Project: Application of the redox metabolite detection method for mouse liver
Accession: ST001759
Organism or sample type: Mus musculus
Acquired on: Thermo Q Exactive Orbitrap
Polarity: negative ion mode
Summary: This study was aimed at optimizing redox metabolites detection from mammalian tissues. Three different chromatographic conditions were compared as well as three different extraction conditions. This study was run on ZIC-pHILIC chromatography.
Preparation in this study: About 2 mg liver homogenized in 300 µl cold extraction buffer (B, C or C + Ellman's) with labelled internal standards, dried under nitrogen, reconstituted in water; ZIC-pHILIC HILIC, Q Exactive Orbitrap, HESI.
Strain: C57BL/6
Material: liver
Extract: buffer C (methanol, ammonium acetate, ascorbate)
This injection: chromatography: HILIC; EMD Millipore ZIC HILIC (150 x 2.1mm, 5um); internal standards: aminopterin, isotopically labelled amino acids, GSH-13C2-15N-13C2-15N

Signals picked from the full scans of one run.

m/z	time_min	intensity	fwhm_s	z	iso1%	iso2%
430.073	5.87	4.1e4	7	-	-	-
492.172	5.87	3.2e4	13	-	-	-
349.077	5.87	3.2e4	12	-	-	-
337.042	5.87	2.4e4	6	-	-	-
558.141	5.89	2.2e4	12	-	-	-
205.065	5.90	1.3e5	16	-	-	-
233.030	5.90	1.2e5	16	-	-	-
89.021	5.90	3.7e4	9	-	-	-
230.115	5.90	3.4e4	9	-	-	-
204.540	5.90	2.8e4	13	-	-	-
154.062	5.90	2.6e4	7	-	-	-
136.028	5.90	2.6e4	16	-	-	-
201.077	5.90	2.2e4	6	-	-	-
130.993	5.90	2.2e4	13	-	-	-
351.056	5.91	5.3e4	18	-	-	-
155.010	5.92	1.0e5	10	-	-	-
388.100	5.92	4.0e4	7	-	-	-
176.093	5.92	3.1e4	18	-	-	-
125.024	5.92	3.0e4	42	-	-	-
396.116	5.92	2.6e4	9	-	-	-
850.171	5.92	2.5e4	16	-	-	-
125.900	5.92	2.3e4	16	-	-	-
160.098	5.92	2.2e4	7	-	-	-
424.579	5.94	8.2e4	14	2	33	-
99.009	5.95	1.9e5	16	-	-	-
535.154	5.95	7.9e4	12	1	30	-
182.536	5.95	6.5e4	7	-	-	-
150.017	5.95	5.3e4	10	-	-	-
470.189	5.95	4.2e4	12	-	-	-
149.046	5.95	3.7e4	12	-	-	-
397.093	5.95	3.6e4	12	-	-	-
195.045	5.95	3.6e4	10	-	-	-
255.019	5.95	3.1e4	21	-	-	-
112.040	5.95	3.0e4	25	-	-	-
109.041	5.95	2.9e4	7	-	-	-
130.015	5.95	2.3e4	12	-	-	-
418.099	5.95	2.3e4	9	-	-	-
313.068	5.95	2.2e4	10	-	-	-
319.079	5.96	2.9e4	9	-	-	-
204.088	5.97	2.0e5	13	1	7	-
139.051	5.97	1.5e5	13	-	-	-
147.066	5.97	7.3e4	12	-	-	-
268.070	5.97	6.9e4	19	-	-	-
557.138	5.97	6.3e4	15	-	-	-
127.076	5.97	4.7e4	174	-	-	-
126.905	5.97	3.4e4	7	-	-	-
144.976	5.97	3.4e4	57	-	-	-
157.051	5.97	2.9e4	13	-	-	-
125.061	5.97	2.5e4	12	-	-	-
215.093	5.97	2.4e4	18	-	-	-
305.030	5.97	2.3e4	21	-	-	-
213.150	5.97	2.2e4	15	-	-	-
125.097	5.97	2.1e4	18	-	-	-
384.153	5.99	4.2e4	12	-	-	-
124.988	5.99	3.4e4	18	-	-	-
281.114	5.99	3.1e4	9	-	-	-
221.182	5.99	2.9e4	9	-	-	-
159.103	5.99	2.3e4	22	-	-	-
170.082	5.99	2.3e4	33	-	-	-
123.045	5.99	2.2e4	12	-	-	-
348.087	6.01	3.7e4	21	1	7	-
203.020	6.02	4.4e4	15	-	-	-
220.147	6.02	4.2e4	16	-	-	-
441.090	6.02	3.4e4	15	-	-	-
152.535	6.02	2.7e4	15	-	-	-
227.129	6.02	2.3e4	15	-	-	-
164.057	6.02	2.3e4	15	-	-	-
406.135	6.04	1.2e5	13	1	17	-
121.041	6.04	5.3e4	122	-	-	-
556.327	6.04	4.9e4	3	-	-	-
429.152	6.04	4.3e4	22	-	-	-
463.072	6.04	3.9e4	13	-	-	-
127.040	6.04	3.6e4	42	-	-	-
820.573	6.04	3.2e4	15	-	-	-
358.093	6.04	3.0e4	12	-	-	-
103.004	6.04	3.0e4	22	-	-	-
467.193	6.04	2.8e4	7	-	-	-
165.997	6.04	2.8e4	30	-	-	-
93.019	6.04	2.1e4	6	-	-	-
112.999	6.04	2.1e4	15	-	-	-
283.068	6.07	5.2e4	15	-	-	-
114.936	6.07	5.2e4	75	-	-	-
201.113	6.07	4.5e4	33	-	-	-
133.014	6.07	2.4e4	30	-	-	-
175.025	6.09	1.2e5	22	-	-	-
365.037	6.09	9.3e4	36	-	-	-
495.119	6.09	6.9e4	21	1	33	-
322.060	6.09	5.3e4	11	-	-	-
244.094	6.09	2.9e4	12	-	-	-
163.040	6.09	2.7e4	34	-	-	-
309.280	6.09	2.6e4	7	-	-	-
199.134	6.09	2.3e4	10	-	-	-
97.030	6.09	2.3e4	39	-	-	-
287.004	6.09	2.2e4	10	-	-	-
102.020	6.12	7.9e4	39	-	-	-
91.040	6.12	5.5e4	105	-	-	-
117.075	6.12	4.2e4	18	-	-	-
485.203	6.12	3.4e4	18	-	-	-
162.958	6.12	2.6e4	24	-	-	-
96.009	6.12	2.5e4	40	-	-	-
